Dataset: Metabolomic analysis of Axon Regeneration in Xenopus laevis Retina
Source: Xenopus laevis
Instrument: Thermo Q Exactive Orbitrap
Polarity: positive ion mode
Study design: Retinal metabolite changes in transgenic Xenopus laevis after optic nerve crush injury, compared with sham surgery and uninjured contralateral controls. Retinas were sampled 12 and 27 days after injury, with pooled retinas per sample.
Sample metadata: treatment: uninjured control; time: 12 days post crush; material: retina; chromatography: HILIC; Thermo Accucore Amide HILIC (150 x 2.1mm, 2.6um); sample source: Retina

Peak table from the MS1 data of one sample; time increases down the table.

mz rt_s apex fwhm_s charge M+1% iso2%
81.045 23 3.3e5 5 - - -
95.061 23 3.3e5 4 - - -
296.243 23 3.3e5 3 1 17 -
336.274 23 3.2e5 4 - - -
123.079 23 3.0e5 3 - - -
506.324 23 2.9e5 4 1 34 -
537.339 23 2.9e5 4 - - -
100.112 23 2.7e5 4 - - -
742.449 23 2.3e5 5 - - -
368.425 23 2.1e5 4 - - -
481.261 23 1.8e5 5 1 30 -
550.350 23 1.7e5 4 - - -
560.415 23 1.6e5 3 - - -
354.284 23 1.5e5 4 - - -
786.475 23 1.5e5 4 - - -
250.201 23 1.5e5 3 - - -
97.076 23 1.4e5 4 - - -
114.066 23 1.4e5 4 - - -
564.358 23 1.4e5 4 - - -
312.362 23 1.3e5 4 - - -
752.515 23 1.3e5 4 1 43 -
261.130 27 2.1e6 7 - - -
349.182 27 2.1e6 7 1 18 -
620.435 27 2.0e6 7 1 32 -
342.336 27 2.0e6 6 - - -
654.396 27 2.0e6 4 - - -
337.146 27 1.8e6 7 - - -
87.092 27 1.5e6 4 - - -
698.423 27 1.5e6 7 1 31 25
476.305 27 1.4e6 7 1 18 -
664.461 27 1.4e6 4 1 38 -
493.312 27 1.4e6 4 1 31 -
393.208 27 1.4e6 7 1 17 -
326.377 27 1.4e6 7 1 23 -
365.156 27 1.3e6 4 - - -
371.091 27 1.3e6 7 - - -
228.268 27 1.3e6 7 - - -
553.312 27 1.3e6 4 1 25 -
444.331 27 1.2e6 4 1 29 -
313.198 27 1.2e6 4 - - -
409.182 27 1.2e6 4 - - -
414.336 27 1.1e6 4 1 38 -
527.273 27 1.1e6 4 - - -
372.258 27 1.1e6 4 - - -
587.274 27 1.1e6 6 1 32 47
361.365 27 1.0e6 7 - - -
478.292 27 9.6e5 7 1 27 28
368.351 27 9.6e5 6 - - -
537.339 27 9.3e5 7 1 31 -
472.362 27 9.3e5 7 1 33 -
340.320 27 9.1e5 6 1 36 -
321.130 27 9.0e5 6 - - -
296.294 27 8.6e5 6 - - -
506.323 27 8.6e5 4 1 34 18
641.365 27 8.5e5 6 1 35 -
129.139 27 8.1e5 5 - - -
130.159 27 7.9e5 7 - - -
387.086 27 7.9e5 6 1 26 -
612.367 27 7.7e5 7 1 30 -
675.326 27 7.7e5 6 1 45 41
127.123 27 7.7e5 8 - - -
567.348 27 7.5e5 7 1 2 36
212.149 27 7.4e5 7 - - -
453.209 27 7.3e5 6 - - -
366.291 27 7.1e5 7 1 27 -
301.329 27 6.9e5 4 - - -
146.980 27 6.7e5 8 - - -
685.391 27 6.5e5 4 - - -
543.247 27 6.5e5 6 - - -
302.284 27 6.4e5 5 - - -
497.235 27 6.4e5 4 - - -
141.138 27 6.3e5 6 - - -
150.127 27 6.2e5 8 - - -
516.388 27 6.1e5 7 1 34 -
334.337 27 5.8e5 6 - - -
719.352 27 5.8e5 7 1 49 49
416.284 27 5.7e5 4 - - -
524.315 27 5.6e5 7 - - -
121.016 27 5.6e5 4 - - -
277.104 27 5.5e5 7 - - -
350.166 27 5.3e5 5 - - -
251.185 27 5.3e5 7 - - -
581.365 27 5.2e5 7 1 43 -
656.393 27 5.1e5 7 - - -
428.336 27 5.1e5 4 - - -
91.054 27 5.0e5 4 - - -
615.326 27 5.0e5 4 1 43 -
729.417 27 4.7e5 6 - - -
625.391 27 4.7e5 7 1 42 -
633.296 27 4.5e5 6 - - -
320.294 27 4.5e5 7 - - -
115.123 27 4.4e5 7 - - -
174.149 27 4.4e5 8 - - -
354.284 27 4.3e5 4 - - -
786.474 27 4.2e5 7 1 51 -
312.362 27 4.2e5 4 - - -
405.260 27 4.1e5 5 - - -
120.081 27 4.1e5 5 - - -
313.320 27 4.0e5 7 - - -
285.289 27 4.0e5 5 - - -
564.357 27 4.0e5 7 - - -
301.204 27 3.9e5 7 - - -
541.261 27 3.9e5 8 - - -
326.253 27 3.9e5 7 - - -
122.097 27 3.8e5 8 - - -
202.180 27 3.7e5 10 - - -
752.514 27 3.6e5 7 1 42 -
560.414 27 3.6e5 8 - - -
632.303 27 3.5e5 5 - - -
274.170 27 3.5e5 8 - - -
773.444 27 3.5e5 6 - - -
425.286 27 3.5e5 7 - - -
604.441 27 3.4e5 6 - - -
114.111 27 3.4e5 6 - - -
545.245 27 3.4e5 10 - - -
121.974 27 3.4e5 5 - - -
356.315 27 3.4e5 4 - - -
669.417 27 3.4e5 5 - - -
329.235 27 3.2e5 5 - - -
743.452 27 3.2e5 8 - - -
239.148 27 3.2e5 7 - - -
485.245 27 3.1e5 6 - - -
529.271 27 3.0e5 7 - - -
525.287 27 2.8e5 4 - - -
258.306 27 2.8e5 6 - - -
332.212 27 2.8e5 5 - - -
557.178 27 2.8e5 9 - - -
134.096 27 2.8e5 9 - - -
144.138 27 2.8e5 8 - - -
434.266 27 2.8e5 8 - - -
183.162 27 2.7e5 12 - - -
598.342 27 2.7e5 13 - - -
439.221 27 2.7e5 10 - - -
380.213 27 2.7e5 6 - - -
572.303 27 2.7e5 4 - - -
174.185 27 2.7e5 5 - - -
573.296 27 2.6e5 5 - - -
119.126 27 2.6e5 15 - - -
703.378 27 2.5e5 6 - - -
796.539 27 2.4e5 8 - - -
389.250 27 2.4e5 4 - - -
585.287 27 2.4e5 6 - - -
340.393 27 2.4e5 6 - - -
329.193 27 2.3e5 13 - - -
502.373 27 2.3e5 5 - - -
521.335 27 2.3e5 4 - - -
169.170 27 2.3e5 5 - - -
634.451 27 2.2e5 4 - - -
578.415 27 2.2e5 4 - - -
388.393 27 2.2e5 8 - - -
165.138 27 2.1e5 9 - - -
536.364 27 2.1e5 6 - - -
200.237 27 2.1e5 6 - - -
281.079 27 2.1e5 8 - - -
526.430 27 2.0e5 7 - - -
713.443 27 2.0e5 5 - - -
602.236 27 2.0e5 10 - - -
299.305 27 2.0e5 13 - - -
280.190 27 2.0e5 9 - - -
417.208 27 1.9e5 6 - - -
421.047 27 1.9e5 15 - - -
366.284 27 1.9e5 4 - - -
551.353 27 1.8e5 8 - - -
280.087 27 1.8e5 5 - - -
480.098 27 1.8e5 10 - - -
271.151 27 1.8e5 13 - - -
242.247 27 1.8e5 13 - - -
226.951 27 1.8e5 8 - - -
88.076 27 1.8e5 8 - - -
287.340 27 1.8e5 9 - - -
373.219 27 1.8e5 18 - - -
438.238 27 1.6e5 9 - - -
210.133 27 1.6e5 8 - - -
276.268 27 1.6e5 9 - - -
512.415 27 1.6e5 8 - - -
209.201 27 1.5e5 6 - - -
540.446 27 1.5e5 8 - - -
744.444 27 1.5e5 4 - - -
394.352 27 1.4e5 6 - - -
295.088 27 1.4e5 7 - - -
482.404 27 1.3e5 8 - - -
600.467 27 1.3e5 7 - - -
430.264 27 1.3e5 7 - - -
255.156 29 3.3e5 7 - - -
465.260 29 2.5e5 10 - - -
116.144 29 2.3e5 14 - - -
125.107 30 2.1e6 6 1 8 -
102.128 30 2.1e6 4 - - -
69.045 30 1.9e6 4 - - -
299.313 30 1.8e6 6 - - -
284.206 30 1.8e6 7 1 9 -
488.357 30 1.7e6 7 1 31 -
522.318 30 1.7e6 7 1 26 -
95.061 30 1.7e6 4 - - -
328.232 30 1.6e6 6 - - -
160.133 30 1.6e6 6 - - -
331.208 30 1.5e6 6 - - -
139.123 30 1.5e6 6 - - -
256.175 30 1.5e6 4 1 9 -
144.982 30 1.4e6 7 - - -
